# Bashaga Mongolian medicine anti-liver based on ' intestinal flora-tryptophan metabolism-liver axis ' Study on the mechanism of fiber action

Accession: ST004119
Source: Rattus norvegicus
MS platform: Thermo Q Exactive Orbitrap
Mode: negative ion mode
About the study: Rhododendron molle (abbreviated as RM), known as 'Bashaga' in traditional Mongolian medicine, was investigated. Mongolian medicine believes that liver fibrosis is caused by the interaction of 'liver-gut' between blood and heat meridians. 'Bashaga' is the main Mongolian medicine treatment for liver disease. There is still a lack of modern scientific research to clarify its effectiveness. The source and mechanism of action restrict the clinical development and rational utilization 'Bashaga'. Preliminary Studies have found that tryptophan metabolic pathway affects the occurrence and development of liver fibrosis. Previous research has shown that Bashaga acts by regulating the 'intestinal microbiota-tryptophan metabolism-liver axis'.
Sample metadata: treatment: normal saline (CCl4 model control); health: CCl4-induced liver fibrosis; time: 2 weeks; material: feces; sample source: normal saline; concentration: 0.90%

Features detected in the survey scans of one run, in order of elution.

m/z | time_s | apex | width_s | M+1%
174.955 | 61 | 3.9e6 | 12 | 4
159.978 | 61 | 2.1e6 | 12 | 14
289.937 | 61 | 8.0e5 | 10 | -
276.954 | 61 | 8.0e5 | 10 | -
146.960 | 61 | 6.5e5 | 12 | -
115.919 | 63 | 4.9e6 | 8 | -
132.922 | 63 | 1.5e6 | 10 | -
340.946 | 63 | 1.2e6 | 8 | -
207.931 | 63 | 9.8e5 | 11 | -
508.869 | 63 | 8.6e5 | 8 | -
356.922 | 63 | 6.9e5 | 6 | -
492.895 | 63 | 6.5e5 | 8 | -
116.920 | 63 | 5.7e5 | 11 | -
259.078 | 63 | 5.5e5 | 6 | -
173.925 | 63 | 5.1e5 | 13 | -
226.966 | 65 | 4.8e6 | 8 | -
112.984 | 65 | 3.9e6 | 9 | -
394.889 | 65 | 2.8e6 | 8 | -
242.939 | 65 | 2.8e6 | 6 | -
128.958 | 65 | 2.7e6 | 9 | -
326.901 | 65 | 2.3e6 | 6 | -
280.908 | 65 | 1.7e6 | 6 | -
235.926 | 65 | 8.7e5 | 11 | 23
196.946 | 65 | 7.4e5 | 9 | -
412.862 | 65 | 6.2e5 | 13 | -
248.960 | 65 | 5.3e5 | 8 | -
180.972 | 65 | 5.2e5 | 9 | -
264.934 | 68 | 1.2e6 | 9 | -
129.975 | 68 | 1.0e6 | 9 | -
118.050 | 72 | 1.1e6 | 6 | -
146.965 | 72 | 8.1e5 | 9 | -
145.061 | 72 | 6.0e5 | 8 | -
197.807 | 74 | 3.1e7 | 8 | -
195.810 | 74 | 2.5e7 | 8 | -
215.032 | 74 | 2.0e7 | 8 | 6
199.804 | 74 | 1.4e7 | 8 | -
134.894 | 74 | 7.3e6 | 10 | -
160.841 | 74 | 4.5e6 | 8 | -
162.838 | 74 | 4.1e6 | 8 | -
226.039 | 74 | 3.9e6 | 10 | 7
136.891 | 74 | 2.0e6 | 10 | -
214.048 | 74 | 1.7e6 | 8 | -
164.835 | 74 | 1.3e6 | 6 | -
424.031 | 74 | 1.3e6 | 8 | -
260.035 | 74 | 1.1e6 | 8 | -
273.038 | 74 | 1.1e6 | 10 | -
207.836 | 74 | 8.7e5 | 8 | -
205.839 | 74 | 7.9e5 | 8 | -
135.894 | 74 | 7.3e5 | 10 | -
132.029 | 74 | 7.3e5 | 8 | -
317.147 | 74 | 6.4e5 | 10 | -
289.141 | 74 | 6.2e5 | 11 | -
125.872 | 74 | 5.5e5 | 8 | -
219.845 | 74 | 5.5e5 | 8 | -
146.045 | 76 | 1.1e7 | 8 | 6
174.088 | 76 | 2.8e6 | 8 | 7
193.035 | 76 | 2.6e6 | 10 | 8
278.981 | 76 | 2.2e6 | 8 | -
128.034 | 76 | 1.3e6 | 10 | -
255.822 | 76 | 1.2e6 | 10 | -
257.819 | 76 | 1.1e6 | 10 | -
267.944 | 76 | 5.9e5 | 10 | -
225.061 | 76 | 5.7e5 | 10 | -
131.081 | 78 | 2.7e6 | 10 | 5
179.055 | 78 | 2.6e6 | 17 | 6
245.043 | 78 | 2.5e6 | 8 | -
303.921 | 78 | 1.9e6 | 10 | -
213.007 | 78 | 1.6e6 | 10 | -
243.018 | 78 | 1.5e6 | 8 | 5
225.007 | 78 | 1.4e6 | 17 | -
347.075 | 78 | 1.3e6 | 6 | -
182.996 | 78 | 1.2e6 | 8 | -
305.918 | 78 | 1.2e6 | 10 | -
195.050 | 78 | 1.0e6 | 10 | -
324.094 | 78 | 8.1e5 | 8 | -
113.023 | 78 | 7.1e5 | 15 | -
341.895 | 78 | 6.6e5 | 10 | -
117.927 | 78 | 6.2e5 | 23 | 9
211.001 | 78 | 6.0e5 | 8 | -
315.014 | 78 | 5.9e5 | 8 | -
259.013 | 78 | 5.4e5 | 8 | -
185.012 | 78 | 5.3e5 | 8 | -
153.868 | 78 | 5.3e5 | 13 | -
185.986 | 78 | 4.9e5 | 8 | -
394.021 | 78 | 4.8e5 | 8 | -
256.059 | 80 | 4.2e6 | 8 | -
227.023 | 80 | 2.2e6 | 15 | 6
273.910 | 80 | 1.9e6 | 8 | -
197.012 | 80 | 1.7e6 | 10 | 5
258.056 | 80 | 1.3e6 | 8 | -
275.907 | 80 | 1.1e6 | 8 | -
149.045 | 80 | 8.0e5 | 13 | -
175.024 | 80 | 7.6e5 | 17 | -
170.996 | 80 | 6.8e5 | 6 | -
317.064 | 80 | 6.1e5 | 6 | -
131.034 | 80 | 6.1e5 | 17 | -
377.086 | 82 | 6.1e6 | 8 | 13
308.099 | 82 | 2.3e6 | 10 | 12
264.073 | 82 | 7.8e5 | 10 | -
209.012 | 82 | 7.5e5 | 10 | -
179.001 | 82 | 6.0e5 | 8 | -
404.105 | 84 | 6.3e6 | 13 | 15
341.109 | 84 | 4.1e6 | 11 | 14
387.115 | 84 | 3.5e6 | 11 | 16
161.045 | 84 | 3.3e6 | 11 | 7
283.078 | 84 | 2.4e6 | 11 | 9
185.021 | 84 | 2.2e6 | 11 | -
221.066 | 84 | 1.2e6 | 13 | 9
119.034 | 84 | 9.4e5 | 19 | -
101.023 | 84 | 8.1e5 | 17 | -
527.138 | 84 | 6.5e5 | 6 | -
220.082 | 84 | 6.1e5 | 11 | 9
484.016 | 84 | 6.1e5 | 8 | 16
266.088 | 84 | 6.0e5 | 11 | -
300.039 | 84 | 5.7e5 | 10 | -
459.045 | 84 | 5.7e5 | 8 | -
431.104 | 84 | 4.9e5 | 8 | -
549.167 | 87 | 1.5e6 | 11 | 20
115.919 | 87 | 9.7e5 | 17 | -
194.996 | 87 | 7.3e5 | 11 | -
241.002 | 87 | 6.2e5 | 17 | -
152.985 | 87 | 6.1e5 | 8 | -
357.104 | 87 | 6.0e5 | 13 | 11
301.104 | 87 | 5.2e5 | 13 | 14
503.162 | 89 | 8.3e5 | 13 | 22
210.088 | 89 | 8.2e5 | 8 | -
566.157 | 89 | 7.4e5 | 11 | 21
223.108 | 89 | 7.0e5 | 11 | 10
203.067 | 89 | 6.2e5 | 11 | -
217.083 | 89 | 5.7e5 | 8 | -
235.046 | 89 | 5.4e5 | 8 | -
374.094 | 89 | 5.3e5 | 13 | 13
197.807 | 95 | 1.3e6 | 30 | -
195.810 | 95 | 9.9e5 | 30 | -
199.804 | 95 | 5.9e5 | 30 | -
241.899 | 97 | 5.3e5 | 30 | -
243.899 | 100 | 3.0e6 | 28 | -
245.895 | 100 | 1.2e6 | 28 | 4
146.938 | 108 | 4.9e5 | 58 | -
115.919 | 110 | 1.2e6 | 38 | -
117.927 | 110 | 7.2e5 | 34 | -
222.829 | 116 | 1.0e6 | 32 | -
224.827 | 116 | 9.1e5 | 32 | -
249.849 | 116 | 7.2e5 | 28 | -
145.013 | 121 | 6.4e5 | 11 | -
202.029 | 121 | 5.5e5 | 11 | -
134.046 | 123 | 3.3e6 | 9 | 5
399.114 | 123 | 2.2e6 | 11 | 15
111.019 | 125 | 1.6e6 | 11 | 4
243.062 | 125 | 1.2e6 | 9 | 11
243.968 | 125 | 1.0e6 | 6 | -
174.040 | 129 | 5.2e5 | 11 | -
243.899 | 136 | 3.0e6 | 11 | -
245.895 | 136 | 1.2e6 | 11 | 5
249.849 | 136 | 7.2e5 | 11 | -
235.926 | 138 | 7.2e5 | 19 | -
207.931 | 138 | 6.6e5 | 51 | -
135.030 | 142 | 6.9e6 | 6 | 5
158.045 | 142 | 3.0e6 | 11 | 6
167.020 | 142 | 2.1e6 | 6 | -
399.115 | 142 | 6.8e5 | 11 | -
257.971 | 142 | 5.8e5 | 6 | -
151.025 | 144 | 1.6e7 | 8 | 5
290.088 | 144 | 2.3e6 | 8 | 11
457.120 | 144 | 2.3e6 | 10 | 16
191.001 | 144 | 1.6e6 | 8 | -
619.173 | 144 | 1.4e6 | 10 | 26
128.034 | 144 | 9.9e5 | 8 | -
250.951 | 144 | 9.9e5 | 6 | -
160.061 | 144 | 9.1e5 | 10 | -
257.114 | 144 | 8.9e5 | 10 | -
133.050 | 144 | 7.1e5 | 8 | -
291.018 | 144 | 5.5e5 | 13 | 11
186.040 | 144 | 4.9e5 | 10 | -
268.997 | 144 | 4.9e5 | 6 | -
188.056 | 146 | 2.6e6 | 13 | 8
264.018 | 146 | 2.1e6 | 8 | 9
292.104 | 146 | 1.5e6 | 10 | 9
198.040 | 146 | 1.2e6 | 8 | -
172.061 | 146 | 8.2e5 | 8 | -
245.114 | 146 | 7.6e5 | 15 | 10
355.125 | 146 | 7.5e5 | 12 | 14
243.062 | 146 | 7.2e5 | 8 | -
392.029 | 146 | 6.4e5 | 10 | 21
781.225 | 146 | 6.0e5 | 8 | -
274.093 | 146 | 6.0e5 | 10 | -
307.097 | 146 | 5.5e5 | 6 | 16
321.029 | 146 | 5.3e5 | 8 | -
206.996 | 148 | 5.0e6 | 8 | 7
251.078 | 148 | 1.8e6 | 10 | -
142.050 | 148 | 7.3e5 | 10 | -
267.074 | 148 | 5.0e5 | 8 | -
227.067 | 148 | 4.9e5 | 10 | -
182.045 | 150 | 1.8e7 | 8 | 9
275.023 | 150 | 6.6e6 | 8 | -
138.055 | 150 | 5.5e6 | 11 | 8
181.036 | 150 | 1.6e6 | 11 | -
117.018 | 150 | 8.9e5 | 8 | -
379.107 | 150 | 8.2e5 | 11 | 14
305.034 | 152 | 1.8e6 | 8 | -
214.017 | 152 | 6.2e5 | 8 | -
291.055 | 152 | 5.4e5 | 8 | -
273.109 | 152 | 4.9e5 | 11 | -
165.041 | 155 | 2.5e6 | 8 | -
241.083 | 155 | 7.7e5 | 11 | -
202.072 | 155 | 6.4e5 | 21 | -
184.061 | 155 | 5.7e5 | 11 | -
377.091 | 157 | 1.2e6 | 13 | -
173.081 | 157 | 5.0e5 | 19 | -
131.034 | 159 | 2.3e6 | 8 | 6
147.065 | 159 | 1.3e6 | 11 | -
307.086 | 159 | 9.8e5 | 11 | 14
156.066 | 159 | 8.0e5 | 15 | -
218.103 | 161 | 3.7e6 | 8 | 10
183.029 | 161 | 1.6e6 | 8 | -
222.040 | 161 | 1.4e6 | 8 | -
226.035 | 161 | 1.2e6 | 17 | 10
232.028 | 161 | 8.2e5 | 8 | -
305.161 | 161 | 5.7e5 | 17 | 12
318.029 | 161 | 5.6e5 | 8 | -
253.119 | 163 | 7.9e5 | 13 | 15
189.076 | 163 | 6.6e5 | 11 | -
245.012 | 163 | 6.4e5 | 13 | -
233.103 | 163 | 6.2e5 | 11 | -
231.087 | 163 | 6.1e5 | 17 | 13
198.040 | 165 | 2.2e6 | 9 | 8
204.030 | 165 | 6.2e5 | 9 | -
206.045 | 167 | 8.0e6 | 9 | 10
160.039 | 167 | 2.2e6 | 9 | 8
162.055 | 167 | 1.1e6 | 9 | -
267.091 | 167 | 5.5e5 | 9 | -
229.156 | 167 | 5.5e5 | 13 | -
303.156 | 167 | 5.1e5 | 11 | -
263.060 | 167 | 4.8e5 | 21 | -
184.061 | 169 | 2.3e6 | 9 | 9
278.067 | 174 | 1.0e6 | 9 | 12
145.049 | 174 | 6.6e5 | 11 | -
239.104 | 174 | 6.4e5 | 9 | -
346.116 | 176 | 2.4e6 | 6 | -
183.029 | 176 | 1.6e6 | 8 | -
291.127 | 176 | 1.5e6 | 11 | 16
469.081 | 176 | 1.5e6 | 15 | 23
289.166 | 176 | 1.0e6 | 15 | 16
260.104 | 176 | 1.0e6 | 6 | -
303.145 | 176 | 8.6e5 | 15 | 13
161.081 | 176 | 8.1e5 | 11 | -
264.088 | 176 | 4.9e5 | 8 | -
144.044 | 178 | 3.2e6 | 11 | -
536.207 | 178 | 6.0e5 | 11 | 29
162.055 | 180 | 3.4e7 | 6 | 9
160.039 | 180 | 1.0e7 | 11 | 11
188.035 | 180 | 2.4e6 | 8 | 14
413.099 | 180 | 8.4e5 | 6 | -
245.139 | 180 | 6.3e5 | 21 | 11
176.034 | 180 | 6.0e5 | 11 | -
361.096 | 180 | 5.8e5 | 13 | -
206.045 | 182 | 9.7e7 | 8 | 11
305.971 | 182 | 6.1e6 | 8 | 13
134.894 | 182 | 2.9e6 | 23 | -
359.081 | 182 | 1.9e6 | 8 | 16
115.919 | 182 | 1.8e6 | 59 | -
269.042 | 182 | 1.7e6 | 8 | 10
397.187 | 182 | 1.4e6 | 6 | 18
435.081 | 182 | 1.3e6 | 6 | -
117.054 | 182 | 1.3e6 | 8 | -
319.086 | 182 | 1.2e6 | 8 | 13
467.065 | 182 | 8.8e5 | 6 | -
305.106 | 182 | 8.7e5 | 8 | 12
303.091 | 182 | 8.6e5 | 23 | 19
117.927 | 182 | 8.3e5 | 64 | -
539.170 | 182 | 8.0e5 | 8 | -
333.101 | 182 | 7.7e5 | 8 | 12
296.617 | 182 | 7.6e5 | 11 | 28
366.887 | 182 | 6.4e5 | 11 | -
368.884 | 182 | 6.1e5 | 9 | -
455.102 | 182 | 6.1e5 | 13 | 23
345.101 | 182 | 5.9e5 | 32 | -
441.123 | 182 | 5.9e5 | 13 | 26
363.159 | 182 | 5.8e5 | 8 | -
271.047 | 182 | 5.3e5 | 8 | -
257.103 | 182 | 4.8e5 | 21 | -
259.155 | 184 | 5.2e6 | 9 | 12
136.891 | 184 | 7.7e5 | 34 | -
309.102 | 184 | 5.1e5 | 17 | -
285.171 | 187 | 1.1e7 | 11 | 15
379.176 | 187 | 7.2e5 | 8 | -
220.061 | 189 | 1.0e6 | 8 | -
259.119 | 189 | 9.8e5 | 21 | -
243.124 | 191 | 3.5e7 | 8 | 13
229.144 | 191 | 1.6e7 | 6 | 13
287.186 | 191 | 1.3e7 | 8 | 16
165.018 | 191 | 4.2e6 | 8 | -
195.066 | 191 | 2.7e6 | 8 | -
121.028 | 191 | 1.2e6 | 8 | -
343.049 | 191 | 9.6e5 | 6 | -
177.055 | 191 | 8.4e5 | 8 | -
437.091 | 191 | 6.9e5 | 8 | -
295.122 | 191 | 6.2e5 | 8 | -
427.234 | 191 | 5.7e5 | 21 | 27
343.086 | 191 | 5.4e5 | 15 | -
265.106 | 191 | 5.3e5 | 8 | -
635.272 | 191 | 4.9e5 | 6 | -
133.065 | 191 | 4.8e5 | 6 | -
144.044 | 193 | 8.4e6 | 9 | 10
185.027 | 193 | 6.4e6 | 8 | 8
361.223 | 193 | 4.2e6 | 13 | 20
217.108 | 193 | 1.5e6 | 15 | 11
487.237 | 193 | 1.4e6 | 9 | 25
509.160 | 193 | 9.4e5 | 10 | -
201.113 | 193 | 8.2e5 | 11 | -
423.075 | 193 | 6.7e5 | 11 | -
261.134 | 193 | 6.2e5 | 25 | -
215.092 | 193 | 6.1e5 | 30 | -
285.134 | 193 | 5.1e5 | 36 | -
331.176 | 193 | 4.8e5 | 17 | -
307.122 | 195 | 5.4e5 | 13 | -
241.108 | 197 | 1.1e7 | 9 | 12
190.050 | 197 | 5.9e6 | 9 | 12
209.045 | 197 | 5.1e6 | 11 | 10
227.128 | 197 | 4.9e6 | 11 | 12
146.060 | 197 | 3.5e6 | 11 | 9
361.130 | 197 | 3.0e6 | 11 | 17
307.086 | 197 | 1.3e6 | 11 | -
253.071 | 197 | 8.6e5 | 11 | -
331.119 | 197 | 8.1e5 | 19 | -
424.125 | 197 | 7.6e5 | 9 | 25
949.670 | 197 | 6.7e5 | 9 | -
363.239 | 197 | 6.2e5 | 13 | -
466.292 | 197 | 5.8e5 | 13 | -
319.213 | 197 | 5.2e5 | 15 | -
445.114 | 199 | 3.5e6 | 11 | 23
243.160 | 199 | 2.0e6 | 11 | -
369.113 | 199 | 1.5e6 | 9 | -
447.130 | 199 | 1.5e6 | 11 | 22
257.139 | 199 | 9.0e5 | 15 | 22
287.150 | 199 | 8.6e5 | 36 | 17
379.213 | 199 | 8.1e5 | 21 | 21
159.065 | 199 | 6.9e5 | 11 | -
289.075 | 199 | 5.9e5 | 13 | -
435.167 | 199 | 5.6e5 | 11 | -
391.140 | 199 | 4.9e5 | 15 | -
237.080 | 199 | 4.9e5 | 17 | -
421.152 | 199 | 4.8e5 | 28 | 23
301.166 | 201 | 2.0e7 | 9 | -
173.081 | 201 | 4.6e6 | 9 | -
649.288 | 201 | 2.8e6 | 11 | 32
383.128 | 201 | 2.2e6 | 8 | -
289.166 | 201 | 1.5e6 | 11 | 16
405.120 | 201 | 1.3e6 | 9 | -
359.208 | 201 | 1.1e6 | 28 | 20
283.155 | 201 | 1.1e6 | 23 | 17
375.109 | 201 | 1.1e6 | 11 | 24
371.128 | 201 | 1.1e6 | 6 | -
367.213 | 201 | 1.1e6 | 9 | 20
381.192 | 201 | 1.1e6 | 9 | -
385.093 | 201 | 8.9e5 | 11 | 22
423.169 | 201 | 7.6e5 | 21 | 21
299.150 | 201 | 7.0e5 | 11 | -
239.056 | 201 | 6.0e5 | 8 | -
417.119 | 201 | 5.8e5 | 11 | -
579.151 | 201 | 4.9e5 | 11 | -
387.109 | 203 | 1.5e7 | 8 | 21
403.103 | 203 | 8.9e6 | 8 | 21
593.334 | 203 | 5.1e6 | 6 | 36
131.070 | 203 | 4.8e6 | 8 | -
162.055 | 203 | 3.9e6 | 8 | -
275.187 | 203 | 3.0e6 | 8 | -
395.171 | 203 | 2.5e6 | 11 | -
225.113 | 203 | 1.5e6 | 11 | -
271.155 | 203 | 8.5e5 | 15 | -
153.018 | 203 | 6.0e5 | 13 | -
268.065 | 203 | 5.3e5 | 6 | -
450.298 | 203 | 5.3e5 | 11 | -
337.039 | 206 | 1.1e7 | 11 | 15
385.144 | 206 | 7.5e6 | 8 | 19
315.124 | 206 | 6.0e6 | 8 | 21
251.059 | 206 | 1.4e6 | 8 | -
248.093 | 206 | 9.4e5 | 8 | -
412.104 | 206 | 7.9e5 | 6 | -
363.182 | 206 | 7.0e5 | 8 | -
305.118 | 206 | 7.0e5 | 8 | -
231.123 | 206 | 7.0e5 | 17 | -
383.077 | 206 | 6.3e5 | 8 | -
299.096 | 206 | 5.6e5 | 11 | -
247.155 | 206 | 5.0e5 | 13 | -
165.055 | 208 | 6.7e6 | 13 | -
285.113 | 208 | 5.7e6 | 6 | -
343.213 | 208 | 3.5e6 | 21 | 19
405.156 | 208 | 3.3e6 | 8 | 24
129.055 | 208 | 3.3e6 | 15 | 6
347.244 | 208 | 2.0e6 | 15 | 18
245.139 | 208 | 1.6e6 | 17 | 16
265.075 | 208 | 8.2e5 | 11 | -
351.181 | 208 | 7.9e5 | 8 | -
239.129 | 208 | 6.9e5 | 15 | -
403.234 | 208 | 6.5e5 | 28 | 31
241.144 | 208 | 5.3e5 | 19 | -
193.050 | 208 | 5.2e5 | 6 | -
127.075 | 208 | 4.8e5 | 15 | -
195.066 | 210 | 3.2e6 | 8 | -
